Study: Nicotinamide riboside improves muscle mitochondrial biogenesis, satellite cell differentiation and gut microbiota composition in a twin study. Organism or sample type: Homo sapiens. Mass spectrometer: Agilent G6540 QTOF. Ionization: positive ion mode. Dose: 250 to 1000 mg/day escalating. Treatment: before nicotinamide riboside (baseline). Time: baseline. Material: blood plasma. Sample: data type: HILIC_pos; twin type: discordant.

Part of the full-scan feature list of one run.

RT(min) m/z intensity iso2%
1.21 131.163 6.5e2 -
1.21 494.812 6.1e2 -
1.21 347.317 5.6e2 -
1.21 708.501 5.3e2 -
1.21 565.317 5.2e2 -
1.21 440.376 5.2e2 -
1.21 536.370 4.7e2 -
1.22 562.327 2.1e3 -
1.22 614.264 1.4e3 -
1.22 613.257 1.4e3 -
1.22 276.195 1.3e3 -
1.22 195.149 7.3e2 -
1.22 602.347 7.1e2 -
1.22 623.290 6.4e2 -
1.22 615.258 6.4e2 -
1.22 585.476 6.0e2 -
1.22 589.299 5.9e2 -
1.22 624.296 5.9e2 -
1.22 218.077 5.8e2 -
1.22 498.402 5.3e2 -
1.23 1067.701 1.6e3 -
1.23 1003.709 1.1e3 -
1.23 311.316 8.5e2 -
1.23 199.129 7.6e2 -
1.23 504.344 7.3e2 -
1.23 229.199 6.1e2 -
1.23 733.347 6.1e2 -
1.23 316.323 5.9e2 -
1.23 422.348 5.6e2 -
1.23 90.935 4.1e2 -
1.23 532.438 4.0e2 -
1.24 560.311 1.8e3 -
1.24 594.485 1.6e3 -
1.24 732.344 7.9e2 -
1.24 580.432 6.7e2 -
1.24 178.159 5.8e2 -
1.24 466.198 4.1e2 -
1.25 578.417 1.6e3 -
1.25 227.175 1.5e3 -
1.25 1001.692 1.0e3 -
1.25 612.250 8.0e2 -
1.25 621.272 7.5e2 -
1.25 343.168 5.4e2 -
1.26 585.376 2.5e3 -
1.26 258.170 2.5e3 -
1.26 293.192 1.6e3 -
1.26 719.569 1.5e3 29
1.26 717.554 1.3e3 -
1.26 611.244 1.2e3 -
1.26 440.381 6.1e2 -
1.27 601.264 1.0e3 -
1.27 147.077 1.0e3 -
1.27 453.396 8.1e2 -
1.27 122.081 7.9e2 -
1.27 610.235 7.2e2 -
1.27 312.153 6.8e2 -
1.27 168.123 6.7e2 -
1.27 364.142 5.9e2 -
1.27 309.298 5.6e2 -
1.27 129.066 5.4e2 -
1.28 502.329 1.0e3 -
1.28 598.384 9.5e2 -
1.28 590.452 8.7e2 -
1.28 378.327 8.6e2 -
1.28 322.283 8.2e2 -
1.28 162.128 7.0e2 -
1.28 127.085 5.0e2 -
1.28 785.651 4.6e2 -
1.29 508.340 2.6e3 -
1.29 128.081 2.2e3 -
1.29 585.228 1.7e3 -
1.29 566.453 1.4e3 -
1.29 226.178 1.2e3 -
1.29 558.295 1.2e3 -
1.29 586.235 1.1e3 -
1.29 336.320 1.1e3 -
1.29 333.300 8.1e2 -
1.29 466.326 6.7e2 -
1.29 587.227 6.6e2 -
1.29 588.230 6.5e2 -
1.29 1030.628 6.0e2 -
1.29 457.298 5.9e2 -
1.29 484.398 5.4e2 -
1.29 710.204 3.9e2 -
1.30 595.257 1.6e3 -
1.30 596.264 1.2e3 -
1.30 1080.561 1.2e3 -
1.30 574.316 8.9e2 -
1.30 1086.655 7.4e2 -
1.30 538.536 7.3e2 -
1.30 1044.583 6.5e2 -
1.30 257.222 5.4e2 -
1.30 836.615 5.1e2 -
1.30 213.146 4.8e2 -
1.30 316.247 4.3e2 -
1.30 1117.550 4.3e2 -
1.31 564.439 2.2e3 -
1.31 1013.654 1.9e3 -
1.31 606.293 1.1e3 -
1.31 266.223 7.8e2 -
